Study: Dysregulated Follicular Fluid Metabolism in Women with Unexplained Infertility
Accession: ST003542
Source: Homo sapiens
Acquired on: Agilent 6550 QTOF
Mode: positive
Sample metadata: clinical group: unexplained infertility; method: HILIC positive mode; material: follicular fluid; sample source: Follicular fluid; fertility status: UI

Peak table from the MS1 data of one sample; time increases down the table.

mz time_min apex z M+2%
168.136 1.43 6.2e3 - -
157.134 1.43 5.4e3 - -
566.566 1.43 4.2e3 - -
256.099 1.43 3.5e3 - -
147.055 1.43 3.2e3 - -
686.433 1.43 2.1e3 - -
784.432 1.43 2.0e3 - -
168.072 1.43 1.8e3 - -
368.421 1.43 1.7e3 - -
665.453 1.43 1.6e3 - -
353.191 1.43 1.5e3 - -
146.116 1.50 6.9e3 - -
154.049 1.50 4.4e3 - -
136.038 1.50 3.7e3 - -
109.075 1.50 2.8e3 - -
108.043 1.50 2.5e3 - -
200.090 1.50 2.4e3 - -
800.406 1.50 2.4e3 - -
143.063 1.50 2.3e3 - -
296.132 1.50 2.1e3 - -
113.070 1.50 1.8e3 - -
147.112 1.50 1.6e3 - -
546.482 1.50 1.5e3 - -
199.143 1.56 6.2e3 - -
168.110 1.56 5.6e3 - -
169.132 1.56 4.6e3 - -
147.089 1.56 3.7e3 - -
215.173 1.56 3.3e3 - -
257.040 1.56 2.8e3 - -
156.110 1.56 2.6e3 - -
182.079 1.56 2.6e3 - -
446.666 1.56 1.6e3 - -
349.079 1.56 1.6e3 - -
164.105 1.56 1.5e3 - -
223.103 1.63 6.6e3 - -
439.325 1.63 5.5e3 - -
352.186 1.63 4.7e3 - -
123.090 1.63 4.2e3 - -
128.106 1.63 3.3e3 - -
560.515 1.63 2.5e3 - -
245.096 1.63 2.4e3 - -
112.894 1.63 2.1e3 - -
526.847 1.63 2.0e3 - -
181.094 1.63 2.0e3 - -
177.056 1.63 1.7e3 - -
223.140 1.63 1.6e3 - -
448.663 1.63 1.5e3 - -
128.080 1.63 1.4e3 - -
161.091 1.72 7.0e3 - -
204.066 1.72 6.5e3 - -
183.111 1.72 5.8e3 - -
283.129 1.72 5.0e3 - -
282.116 1.72 3.6e3 - -
798.409 1.72 3.0e3 - -
146.059 1.72 3.0e3 - -
268.116 1.72 3.0e3 - -
380.182 1.72 2.8e3 - -
782.435 1.72 2.7e3 - -
796.412 1.72 2.6e3 - -
324.175 1.72 2.5e3 - -
115.122 1.72 2.5e3 - -
425.205 1.72 2.1e3 - -
355.164 1.72 1.9e3 - -
346.141 1.72 1.8e3 - -
571.454 1.72 1.8e3 - -
254.103 1.72 1.6e3 - -
312.779 1.72 1.5e3 - -
536.160 1.72 1.5e3 - -
372.734 1.72 1.5e3 - -
157.095 1.72 1.4e3 - -
402.161 1.72 1.3e3 - -
281.141 1.72 1.3e3 - -
272.792 1.72 1.3e3 - -
239.029 1.72 1.3e3 - -
326.173 1.72 1.3e3 - -
802.404 1.72 1.2e3 - -
167.088 1.77 6.0e3 - -
423.223 1.77 4.5e3 - -
195.146 1.77 4.3e3 - -
368.181 1.77 4.1e3 - -
166.120 1.77 3.6e3 - -
295.129 1.77 2.5e3 - -
293.016 1.77 2.5e3 - -
366.169 1.77 2.3e3 - -
185.133 1.77 2.3e3 - -
227.119 1.77 2.2e3 - -
314.776 1.77 2.1e3 - -
164.125 1.77 2.1e3 - -
166.094 1.77 2.0e3 - -
339.155 1.77 2.0e3 - -
371.323 1.77 1.9e3 - -
407.192 1.77 1.8e3 - -
303.045 1.77 1.8e3 - -
395.227 1.77 1.5e3 - -
322.174 1.77 1.5e3 - -
348.155 1.77 1.5e3 - -
330.145 1.77 1.5e3 - -
404.144 1.77 1.4e3 - -
139.049 1.77 1.4e3 - -
210.085 1.77 1.4e3 - -
334.108 1.77 1.4e3 - -
308.162 1.77 1.3e3 - -
335.180 1.77 1.2e3 - -
786.430 1.77 1.1e3 - -
263.072 1.77 1.1e3 - -
116.069 1.85 7.3e3 - -
297.145 1.85 7.1e3 - -
272.966 1.85 6.9e3 - -
146.079 1.85 5.6e3 - -
159.046 1.85 5.6e3 - -
246.131 1.85 5.0e3 - -
354.166 1.85 3.9e3 - -
218.083 1.85 2.9e3 - -
179.117 1.85 2.4e3 - -
563.249 1.85 2.4e3 - -
295.020 1.85 2.3e3 - -
210.133 1.85 2.3e3 - -
764.530 1.85 2.2e3 - -
256.818 1.85 2.2e3 - -
265.000 1.85 2.2e3 - -
343.291 1.85 2.1e3 - -
360.157 1.85 1.7e3 - -
151.059 1.85 1.7e3 - -
211.116 1.85 1.7e3 - -
814.383 1.85 1.6e3 - -
197.137 1.85 1.6e3 - -
778.547 1.85 1.6e3 - -
346.174 1.85 1.6e3 - -
318.145 1.85 1.5e3 - -
812.386 1.85 1.4e3 - -
366.200 1.85 1.4e3 - -
297.237 1.85 1.3e3 - -
394.207 1.85 1.3e3 - -
375.255 1.85 1.3e3 - -
254.138 1.85 1.2e3 - -
226.135 1.85 1.2e3 - -
502.370 1.85 1.2e3 - -
475.320 1.91 6.7e3 - -
707.484 1.91 4.5e3 1 -
446.238 1.91 3.0e3 - -
813.226 1.91 2.8e3 - -
309.235 1.91 2.5e3 - -
321.130 1.91 2.0e3 - -
311.124 1.91 1.9e3 - -
837.528 1.91 1.6e3 - -
112.111 1.91 1.4e3 - -
133.074 1.97 7.3e3 - -
272.083 1.97 2.6e3 - -
244.056 2.02 2.7e3 - -
413.319 2.02 2.5e3 - -
310.922 2.02 1.9e3 - -
162.054 2.02 1.1e3 - -
778.583 2.02 8.5e2 - -
298.094 2.08 6.7e3 1 -
162.110 2.08 6.3e3 - -
399.304 2.08 3.5e3 - -
429.314 2.08 2.8e3 - -
457.345 2.08 2.2e3 - -
501.372 2.08 1.6e3 - -
473.340 2.08 1.5e3 - -
309.094 2.08 1.5e3 - -
531.384 2.08 1.4e3 - -
575.406 2.08 1.4e3 - -
517.363 2.08 1.2e3 - -
136.060 2.12 6.8e3 - -
488.358 2.12 9.1e2 - -
447.128 2.12 8.9e2 - -
605.414 2.12 8.0e2 - -
141.087 2.19 3.7e3 - -
250.087 2.19 3.5e3 - -
170.080 2.19 2.0e3 - -
264.142 2.19 1.9e3 - -
545.167 2.19 1.6e3 - -
644.759 2.19 1.0e3 - -
127.122 2.19 9.9e2 - -
243.181 2.26 3.9e3 - -
398.195 2.26 8.1e2 - -
140.141 2.26 7.0e2 - -
371.159 2.30 4.5e3 - -
385.175 2.30 1.6e3 - -
213.111 2.30 8.6e2 - -
357.144 2.36 4.6e3 - -
564.354 2.36 1.0e3 - -
457.183 2.36 9.9e2 - -
276.926 2.44 4.6e3 - -
204.138 2.44 2.9e3 - -
472.904 2.44 2.8e3 - -
220.116 2.44 1.7e3 - -
278.922 2.44 1.6e3 - -
648.775 2.44 1.4e3 - -
408.815 2.44 1.3e3 - -
414.946 2.48 6.3e3 - -
234.941 2.48 5.4e3 - -
407.203 2.48 5.4e3 - -
334.884 2.48 4.0e3 - -
336.881 2.48 3.3e3 - -
431.038 2.48 3.2e3 - -
250.957 2.48 2.9e3 - -
394.838 2.48 2.4e3 - -
392.842 2.48 2.3e3 - -
